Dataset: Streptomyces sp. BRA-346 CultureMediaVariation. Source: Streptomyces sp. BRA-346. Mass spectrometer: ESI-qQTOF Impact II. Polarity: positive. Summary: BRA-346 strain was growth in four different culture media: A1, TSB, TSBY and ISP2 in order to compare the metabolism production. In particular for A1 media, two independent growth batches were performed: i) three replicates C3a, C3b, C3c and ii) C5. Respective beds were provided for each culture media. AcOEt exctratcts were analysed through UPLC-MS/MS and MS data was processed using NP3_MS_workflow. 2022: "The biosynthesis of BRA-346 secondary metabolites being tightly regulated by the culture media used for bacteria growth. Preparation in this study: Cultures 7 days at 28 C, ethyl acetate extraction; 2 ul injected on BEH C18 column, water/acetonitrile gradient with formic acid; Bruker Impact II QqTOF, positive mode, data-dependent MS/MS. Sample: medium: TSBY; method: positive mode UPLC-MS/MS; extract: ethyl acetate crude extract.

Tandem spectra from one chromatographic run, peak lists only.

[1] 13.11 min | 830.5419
m/z,I
830.546,49
808.991,21
808.512,26
808.012,49
807.961,33
502.300,22
410.311,85
409.306,745
366.285,50
365.280,287
295.246,121
294.243,999
267.252,75
266.248,574
254.150,25
152.071,27
70.066,100

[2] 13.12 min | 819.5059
m/z,I
819.505,999
810.015,31
809.517,101
809.015,189
808.514,371
808.014,26
800.010,25
799.508,78
502.299,20
411.313,24
410.309,272
409.306,822
366.283,46
365.279,184
295.246,125
294.242,591
267.251,64
266.247,333
201.135,17
152.072,22
70.065,45

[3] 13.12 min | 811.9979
m/z,I
811.997,250
809.521,38
809.019,27
808.514,114
808.014,225
802.510,30
802.007,90
801.509,92
801.007,103
799.011,30
502.300,26
411.312,32
410.310,204
409.306,999
366.283,36
365.280,225
295.246,62
294.242,619
267.252,51
266.248,404
152.071,26
70.066,51

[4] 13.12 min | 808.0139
m/z,I
808.014,203
802.009,25
801.508,47
801.007,46
799.510,36
799.008,44
502.298,63
411.313,21
410.309,227
409.306,999
366.283,28
365.280,221
295.246,63
294.243,503
267.252,43
266.248,345
152.070,26
70.066,32

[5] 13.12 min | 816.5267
m/z,I
809.517,53
809.016,161
808.514,425
808.013,430
799.511,69
799.008,61
502.298,46
410.310,155
409.306,999
366.283,30
365.280,268
295.246,89
294.243,737
267.250,49
266.248,447
152.072,26
70.066,34

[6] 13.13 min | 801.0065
m/z,I
801.003,70
502.296,38
423.321,34
410.310,159
409.306,999
365.280,165
295.246,48
294.243,445
267.251,24
266.248,314
70.065,60

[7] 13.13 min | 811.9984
m/z,I
811.997,305
809.520,57
809.017,35
808.517,109
808.015,297
802.511,32
802.010,81
801.507,121
801.007,119
799.010,38
502.298,35
423.322,27
411.312,36
410.310,217
409.306,999
366.284,34
365.280,215
295.246,87
294.243,687
267.252,50
266.248,406
70.066,46

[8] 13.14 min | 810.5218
m/z,I
809.016,87
808.515,113
808.012,95
802.009,21
801.507,55
801.006,44
800.010,22
799.511,24
799.008,23
502.299,65
411.314,25
410.309,266
409.306,999
366.283,39
365.279,204
295.246,87
294.243,488
267.251,44
266.248,339
152.070,28
70.066,36

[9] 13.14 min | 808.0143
m/z,I
808.014,220
802.011,23
801.510,41
801.008,45
799.512,41
799.010,49
502.299,62
423.323,22
410.310,229
409.306,999
366.284,29
365.280,211
295.246,75
294.243,489
267.252,44
266.248,345
152.071,27
70.066,32

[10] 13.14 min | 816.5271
m/z,I
809.517,32
809.017,149
808.516,392
808.013,423
800.012,26
799.512,64
799.009,54
502.299,43
410.309,152
409.306,999
366.283,34
365.280,264
295.246,92
294.243,751
267.251,56
266.248,446
152.071,20
70.066,42

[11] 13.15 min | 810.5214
m/z,I
809.015,83
808.515,104
808.013,96
802.008,22
801.505,55
801.005,44
800.012,24
799.508,23
799.006,28
502.298,52
423.320,22
411.311,24
410.309,247
409.306,999
366.282,35
365.280,183
295.245,80
294.242,500
267.251,46
266.247,329
152.071,22
70.066,31

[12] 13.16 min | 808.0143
m/z,I
808.015,199
801.508,35
801.008,40
799.511,37
799.010,46
502.299,62
410.310,225
409.306,999
366.284,24
365.280,214
295.247,71
294.243,494
267.252,44
266.248,336
152.071,23
70.066,36

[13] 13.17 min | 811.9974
m/z,I
811.996,313
809.519,43
808.516,97
808.013,198
802.512,24
802.010,65
801.509,62
801.004,72
799.008,34
792.502,24
502.301,37
411.311,30
410.309,216
409.306,999
366.284,39
365.280,227
295.248,87
294.243,714
267.252,63
266.248,472
70.066,73

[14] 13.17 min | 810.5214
m/z,I
809.016,97
808.514,122
808.013,98
801.507,45
801.006,33
800.010,23
799.509,26
799.009,24
502.299,52
423.323,27
411.313,29
410.309,265
409.306,999
366.283,33
365.280,195
295.246,83
294.243,482
267.251,48
266.247,327
152.071,24
70.066,39

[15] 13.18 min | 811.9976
m/z,I
811.997,447
809.517,69
809.015,37
808.514,155
808.014,293
802.007,90
801.508,96
801.005,94
799.009,43
502.298,30
423.322,39
411.312,46
410.309,253
409.306,999
365.280,235
308.258,21
295.247,82
294.243,662
267.251,42
266.248,390
152.071,26
70.066,53

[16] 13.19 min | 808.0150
m/z,I
808.014,215
801.509,27
801.006,28
799.510,36
799.009,50
502.298,64
423.322,27
410.310,223
409.306,999
366.283,32
365.280,204
295.246,63
294.243,469
267.250,40
266.248,336
152.071,26
70.066,29

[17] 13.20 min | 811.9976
m/z,I
811.998,465
809.516,91
809.019,42
808.516,146
808.014,320
802.007,75
801.507,88
801.005,100
799.009,32
502.301,42
423.322,54
411.309,39
410.309,228
409.306,999
365.279,208
295.246,101
294.242,759
267.251,50
266.249,424
201.133,36
152.070,33
70.066,68

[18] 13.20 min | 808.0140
m/z,I
808.013,198
801.507,23
801.006,24
799.510,37
799.008,50
502.298,58
423.320,33
410.309,211
409.306,999
366.283,28
365.280,204
295.246,65
294.242,498
267.251,37
266.248,347
70.066,36

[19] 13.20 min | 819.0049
m/z,I
819.004,999
810.004,15
809.518,35
809.016,126
808.515,141
808.013,140
800.011,17
799.514,23
799.007,32
797.000,19
502.301,19
423.317,17
410.310,112
409.306,605
366.283,27
365.280,148
295.247,58
294.243,477
267.251,35
266.248,270
152.070,20
70.066,32

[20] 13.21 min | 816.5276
m/z,I
809.519,35
809.018,140
808.515,346
808.013,399
800.014,27
799.512,53
799.013,58
502.299,51
423.325,27
410.309,169
409.306,999
366.284,32
365.280,301
308.259,22
295.247,109
294.243,846
267.251,59
266.248,531
152.069,30
70.066,44

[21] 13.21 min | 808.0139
m/z,I
808.013,198
801.508,23
801.006,28
800.011,21
799.510,43
799.008,43
502.298,63
423.323,38
410.309,204
409.306,999
366.283,37
365.280,210
295.247,63
294.242,500
267.251,40
266.248,341
152.071,28
70.066,36

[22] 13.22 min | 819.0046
m/z,I
819.003,999
810.010,13
809.518,28
809.016,107
808.515,138
808.014,131
800.011,18
799.511,23
799.008,33
796.998,15
502.300,21
410.310,109
409.306,603
366.283,20
365.280,170
295.246,57
294.243,461
267.251,26
266.247,278
201.134,20
152.071,20
70.066,34

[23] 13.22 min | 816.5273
m/z,I
809.520,37
809.017,148
808.515,426
808.014,479
799.509,62
799.008,64
797.004,24
502.298,41
423.323,26
410.309,145
409.306,999
366.282,39
365.280,297
308.260,23
295.247,107
294.243,812
267.251,45
266.247,500
201.135,22
152.071,31
70.065,37

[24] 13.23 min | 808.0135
m/z,I
808.014,203
801.508,23
801.007,28
799.511,38
799.009,42
502.298,68
423.324,50
410.309,213
409.306,999
366.283,26
365.280,194
295.246,65
294.243,485
267.252,43
266.248,325
152.070,22
70.066,30

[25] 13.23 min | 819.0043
m/z,I
819.003,999
810.009,14
809.518,23
809.016,93
808.514,144
808.013,135
800.013,17
799.511,29
799.008,31
797.000,15
502.296,20
410.309,93
409.306,549
366.282,22
365.280,147
295.246,64
294.243,393
267.251,27
266.248,254
201.134,18
152.072,19
70.066,23

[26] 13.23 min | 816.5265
m/z,I
809.516,48
809.017,155
808.514,403
808.013,441
800.010,24
799.511,54
799.008,60
797.001,28
502.298,47
423.323,29
410.310,162
409.306,999
366.283,34
365.279,329
308.259,25
295.246,114
294.242,880
267.251,47
266.248,536
201.135,23
152.071,36
70.066,40

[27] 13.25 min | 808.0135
m/z,I
808.013,229
801.507,24
801.007,22
800.013,20
799.509,44
799.008,47
502.298,60
423.323,55
410.310,217
409.306,999
366.285,28
365.280,210
308.259,28
295.247,67
294.243,494
267.251,37
266.248,347
152.071,31
70.065,30

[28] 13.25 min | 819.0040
m/z,I
819.004,999
810.007,14
809.518,20
809.017,93
808.516,110
808.014,120
799.513,18
799.014,22
797.511,15
797.000,19
502.299,20
410.310,80
409.306,476
366.283,20
365.280,129
295.247,49
294.243,405
267.251,27
266.248,232
201.135,22
152.072,15
70.066,27

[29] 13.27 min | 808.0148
m/z,I
808.013,214
801.508,23
801.005,23
799.510,39
799.008,43
502.297,63
423.321,73
410.309,224
409.306,999
366.283,26
365.280,195
308.258,28
295.245,69
294.243,469
267.251,37
266.247,321
152.070,24
70.066,37

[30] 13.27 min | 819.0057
m/z,I
819.003,999
810.004,14
809.518,21
809.017,82
808.514,114
808.012,118
799.511,15
799.007,20
797.500,11
797.002,17
502.301,16
423.321,15
410.309,71
409.305,424
366.285,18
365.279,121
295.247,44
294.242,342
267.251,22
266.247,204
152.070,20
70.066,25

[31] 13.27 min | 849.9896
m/z,I
830.494,145
829.994,164
828.474,100
827.986,479
827.489,982
826.986,999
808.518,119
805.979,210
805.475,522
804.973,654
783.960,101
783.458,211
782.960,172
761.932,231
761.434,272
740.425,107
739.921,280
739.420,343
717.906,133
717.409,99
409.305,113
294.243,149

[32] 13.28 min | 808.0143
m/z,I
808.013,224
801.007,24
799.510,51
799.009,51
502.298,68
423.321,78
410.309,213
409.306,999
366.285,25
365.279,197
308.259,39
295.246,65
294.243,478
267.252,38
266.248,316
152.071,30
70.066,39

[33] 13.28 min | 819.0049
m/z,I
819.004,999
810.005,11
809.517,16
809.016,71
808.514,107
808.012,112
799.511,11
799.007,18
797.500,13
797.000,18
423.323,14
410.310,67
409.306,356
366.284,13
365.280,94
308.258,14
295.245,44
294.243,307
267.252,20
266.248,185
201.135,14
70.066,21

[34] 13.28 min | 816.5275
m/z,I
809.521,33
809.016,152
808.514,380
808.014,439
799.511,52
799.009,64
797.507,33
797.003,29
502.302,40
423.322,51
410.310,145
409.306,999
366.284,38
365.280,296
308.259,38
295.247,94
294.243,853
280.265,32
267.250,40
266.248,524
201.135,36
70.066,45

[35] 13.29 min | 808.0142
m/z,I
808.013,231
801.508,20
801.008,22
800.013,25
799.512,43
799.009,44
502.298,60
423.321,87
410.310,230
409.306,999
366.284,31
365.280,192
308.259,34
295.246,62
294.243,471
280.264,35
267.252,34
266.248,326
152.071,27
70.066,31

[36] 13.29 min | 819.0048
m/z,I
819.003,999
810.000,14
809.522,14
809.015,78
808.515,101
808.012,108
799.508,15
799.007,16
797.507,15
797.000,18
423.322,18
410.309,57
409.306,335
366.284,15
365.280,100
308.258,14
295.246,32
294.242,287
267.253,13
266.248,179
152.070,14
70.066,25

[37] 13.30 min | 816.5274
m/z,I
809.517,43
809.017,158
808.515,425
808.014,466
799.511,47
799.009,64
797.499,39
796.999,35
502.298,37
423.322,71
410.310,172
409.306,999
366.285,40
365.280,296
308.260,47
295.246,99
294.242,865
280.264,31
267.252,60
266.247,529
152.071,39
70.065,53

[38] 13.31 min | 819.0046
m/z,I
819.004,999
810.002,13
809.521,15
809.016,70
808.514,98
808.014,96
799.510,13
797.504,12
797.002,19
423.322,23
410.310,52
409.306,302
366.285,13
365.279,94
308.259,15
295.246,39
294.243,262
267.251,19
266.248,155
201.135,11
152.071,12
70.066,20

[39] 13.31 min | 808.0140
m/z,I
808.013,233
801.006,22
800.010,23
799.509,46
799.008,49
502.298,53
424.326,23
423.321,119
410.309,212
409.306,999
366.283,24
365.280,192
308.258,59
295.245,69
294.242,479
280.264,30
267.250,35
266.247,328
152.070,22
70.065,42

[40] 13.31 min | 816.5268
m/z,I
809.520,38
809.017,135
808.515,386
808.013,430
799.509,62
799.008,65
797.503,31
796.999,39
423.323,78
410.311,159
409.306,999
366.283,43
365.280,322
308.258,67
295.246,106
294.243,890
280.264,40
267.251,65
266.248,553
201.135,44
152.071,40
70.066,56

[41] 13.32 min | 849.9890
m/z,I
830.495,150
829.995,135
828.489,142
827.987,421
827.487,923
826.984,999
808.514,89
805.975,232
805.472,646
804.972,743
783.956,122
783.457,314
782.959,278
762.433,77
761.933,299
761.434,325
740.423,108
739.922,333
739.419,390
717.905,121
717.406,143
294.240,66

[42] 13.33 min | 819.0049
m/z,I
819.003,999
810.003,14
809.518,15
809.016,51
808.515,86
808.013,86
799.511,13
799.009,17
797.501,21
796.998,15
423.321,30
410.310,46
409.306,281
366.283,12
365.280,88
308.259,23
295.246,34
294.242,237
280.264,12
267.251,18
266.248,153
70.066,22

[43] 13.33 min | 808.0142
m/z,I
808.014,264
801.006,21
799.511,50
799.009,63
502.298,60
424.326,21
423.321,174
410.309,202
409.306,999
379.295,23
366.283,28
365.280,192
308.258,79
295.246,60
294.243,482
280.263,47
267.251,40
266.248,323
152.071,29
70.066,40

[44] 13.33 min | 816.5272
m/z,I
809.016,199
808.515,459
808.013,510
799.511,57
799.009,59
797.506,41
797.000,60
502.301,46
423.322,120
410.310,159
409.306,999
379.294,38
366.283,41
365.280,331
308.258,115
295.246,100
294.243,893
280.264,62
267.252,62
266.248,539
152.070,47
70.066,46

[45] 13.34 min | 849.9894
m/z,I
830.498,107
829.994,200
828.490,154
827.990,414
827.490,842
826.987,999
808.511,66
805.977,163
805.477,575
804.975,698
783.956,100
783.460,254
782.962,303
762.432,75
761.937,276
761.434,280
740.421,86
739.923,364
739.422,380
717.911,122
717.408,182
409.308,69

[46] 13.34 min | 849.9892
m/z,I
830.500,134
829.995,152
828.495,104
827.990,369
827.489,937
826.988,999
808.513,65
806.477,82
805.977,248
805.476,556
804.974,729
783.960,130
783.461,263
782.961,212
764.441,63
761.935,203
761.437,230
740.426,106
739.922,268
739.423,340
717.909,105
717.407,126

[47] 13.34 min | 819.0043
m/z,I
819.004,999
809.520,17
809.016,61
808.515,76
808.013,87
799.510,17
799.009,13
797.502,14
797.004,21
423.322,28
410.311,43
409.306,256
365.279,81
308.258,31
295.246,25
294.243,217
280.264,17
267.251,16
266.247,141
201.135,13
152.071,12
70.066,19

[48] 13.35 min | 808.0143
m/z,I
808.013,266
800.013,22
799.512,43
799.008,53
502.298,56
424.326,32
423.322,224
410.309,222
409.306,999
379.295,38
366.283,26
365.279,210
308.259,113
295.246,60
294.243,487
280.263,75
267.251,39
266.248,326
152.071,33
70.066,42

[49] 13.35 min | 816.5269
m/z,I
810.502,40
809.516,45
809.016,182
808.514,579
808.013,551
799.513,48
799.009,75
797.504,43
796.998,60
423.321,213
410.310,146
409.306,999
379.297,45
365.280,350
308.258,161
295.246,100
294.242,941
280.263,91
267.251,66
266.248,576
152.070,55
70.066,61

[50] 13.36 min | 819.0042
m/z,I
819.003,999
810.497,9
810.002,12
809.516,15
809.015,59
808.515,63
808.012,84
799.511,12
799.011,12
797.503,17
797.001,19
423.322,41
410.309,36
409.305,202
365.279,66
308.258,40
295.246,24
294.242,177
280.264,23
267.250,13
266.247,110
70.065,13

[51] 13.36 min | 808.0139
m/z,I
808.013,302
800.012,26
799.509,58
799.008,70
502.298,55
424.325,54
423.321,310
410.309,201
409.306,999
379.295,55
366.282,28
365.280,173
308.259,151
295.246,61
294.243,453
280.263,88
267.252,41
266.248,314
152.071,36
70.066,41

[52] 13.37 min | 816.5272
m/z,I
809.518,48
809.015,201
808.514,593
808.013,609
799.510,72
799.010,87
797.500,48
796.999,67
423.321,303
410.309,141
409.306,999
379.295,80
366.283,52
365.279,321
308.258,275
295.247,115
294.243,969
280.263,145
267.252,68
266.248,546
201.135,55
70.066,63

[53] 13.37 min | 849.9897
m/z,I
830.499,139
829.993,212
828.489,120
827.987,361
827.486,977
826.986,999
808.515,106
806.482,68
805.976,233
805.474,603
804.975,679
783.958,122
783.460,306
782.958,336
761.932,263
761.435,308
740.423,137
739.920,406
739.421,464
717.907,85
717.406,159
294.245,65

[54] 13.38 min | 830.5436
m/z,I
808.010,62
423.324,175
410.311,156
409.306,589
379.294,78
366.282,97
365.279,350
309.286,52
308.260,259
295.246,132
294.243,999
280.261,78
267.251,106
266.249,522
201.134,83
152.072,94
70.067,213
60.080,64
46.065,65

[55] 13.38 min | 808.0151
m/z,I
808.014,346
801.005,21
800.014,23
799.511,67
799.010,65
502.298,55
424.325,97
423.322,482
410.310,205
409.306,999
379.295,87
366.284,20
365.280,185
309.262,28
308.258,241
295.246,61
294.243,474
280.263,143
267.251,44
266.248,333
152.071,37
70.066,49

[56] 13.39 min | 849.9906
m/z,I
830.496,192
829.994,213
828.989,97
828.492,131
827.990,349
827.488,954
826.986,999
808.518,74
805.980,241
805.476,657
804.974,696
783.959,139
783.459,314
782.959,293
762.435,117
761.935,317
761.435,270
740.424,164
739.923,290
739.421,429
717.911,149
717.408,151

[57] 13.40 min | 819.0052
m/z,I
819.004,999
810.004,11
809.517,13
809.016,48
808.514,67
808.014,68
799.009,12
797.502,18
797.002,21
424.327,12
423.321,84
410.310,24
409.306,119
379.295,24
365.281,41
308.258,77
295.246,11
294.242,118
280.264,49
266.248,64
201.135,13
70.065,16

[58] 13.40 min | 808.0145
m/z,I
808.012,428
800.013,31
799.508,79
799.007,91
502.298,50
488.281,38
424.324,161
423.321,847
410.309,212
409.306,999
379.295,153
365.280,181
309.261,39
308.258,429
295.245,53
294.243,486
281.268,28
280.263,274
267.251,31
266.248,331
152.071,47
70.066,65

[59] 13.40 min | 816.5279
m/z,I
810.003,94
809.017,298
808.515,951
808.013,980
799.509,99
799.008,117
797.500,91
797.003,136
424.326,170
423.321,999
410.310,167
409.306,961
379.295,290
365.280,298
309.262,103
308.258,929
295.245,129
294.243,951
280.264,459
266.248,525
152.071,98
70.066,108

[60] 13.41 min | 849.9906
m/z,I
830.496,187
829.994,232
828.489,165
827.990,406
827.487,899
826.987,999
808.512,72
806.477,79
805.975,259
805.477,651
804.975,727
786.456,71
783.957,122
783.460,249
782.960,310
761.936,298
761.434,365
740.424,156
739.921,319
739.420,473
717.912,77
717.405,179

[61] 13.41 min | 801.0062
m/z,I
488.284,22
424.324,205
423.321,999
409.303,40
380.301,24
379.294,120
309.266,48
308.258,409
294.244,29
281.266,20
280.262,257
70.066,119

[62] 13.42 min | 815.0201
m/z,I
812.998,62
812.501,107
809.016,189
808.513,511
808.012,557
799.512,68
799.010,69
797.001,54
551.991,48
424.324,147
423.321,999
410.309,78
409.306,412
379.296,273
365.279,108
309.261,98
308.258,821
294.242,383
280.263,491
266.248,203
152.070,51
70.066,99

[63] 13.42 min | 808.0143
m/z,I
808.011,381
800.011,32
799.509,63
799.008,74
502.297,28
488.282,52
424.325,201
423.321,999
410.310,85
409.306,498
380.301,22
379.295,179
365.279,72
309.262,53
308.258,455
295.245,26
294.242,235
281.266,34
280.263,324
266.247,144
152.070,35
70.066,49
